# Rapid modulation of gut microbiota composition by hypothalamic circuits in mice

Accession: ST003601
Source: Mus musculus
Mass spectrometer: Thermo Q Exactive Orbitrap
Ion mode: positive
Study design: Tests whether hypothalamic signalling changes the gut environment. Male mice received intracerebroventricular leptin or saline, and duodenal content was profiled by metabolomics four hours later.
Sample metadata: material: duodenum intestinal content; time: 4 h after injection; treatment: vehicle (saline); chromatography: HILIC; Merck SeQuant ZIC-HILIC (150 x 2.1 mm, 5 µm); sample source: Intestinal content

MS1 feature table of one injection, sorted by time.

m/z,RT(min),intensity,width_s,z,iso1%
153.066,13.35,1.1e5,180,-,-
226.118,13.35,1.0e5,103,-,-
581.853,13.35,8.9e4,13,-,-
93.045,13.35,7.8e4,103,-,-
155.118,13.35,7.8e4,157,-,-
74.071,13.35,7.0e4,90,-,-
183.989,13.35,5.4e4,32,-,-
226.012,13.35,3.9e4,29,-,-
163.071,13.40,3.2e5,22,-,-
401.234,13.40,1.7e5,16,-,-
112.050,13.40,1.2e5,87,-,-
344.227,13.40,8.6e4,42,-,-
81.064,13.40,7.1e4,87,-,-
183.076,13.40,4.3e4,74,-,-
794.298,13.46,1.2e6,10,-,-
131.081,13.46,4.6e5,26,-,-
166.026,13.46,4.4e5,13,-,-
371.169,13.46,4.3e5,19,-,-
166.062,13.46,2.6e5,10,-,-
117.066,13.46,2.3e5,26,-,-
71.071,13.46,1.4e5,13,-,-
443.589,13.46,1.4e5,16,-,-
102.066,13.46,1.2e5,83,-,-
118.090,13.46,1.1e5,51,-,-
173.129,13.46,8.8e4,22,-,-
140.011,13.46,6.6e4,13,-,-
174.076,13.46,5.1e4,42,-,-
67.042,13.51,5.6e5,45,-,-
258.080,13.51,4.0e5,13,-,-
159.113,13.51,1.0e5,32,-,-
117.068,13.51,5.6e4,51,-,-
382.226,13.56,6.1e5,13,-,-
308.090,13.56,2.3e5,19,-,-
221.018,13.56,1.9e5,16,-,-
532.318,13.56,1.2e5,26,-,-
758.568,13.56,1.1e5,125,-,-
204.123,13.56,4.2e4,61,-,-
79.990,13.61,1.0e6,96,-,-
83.058,13.61,6.0e5,29,-,-
86.071,13.61,3.4e5,64,-,-
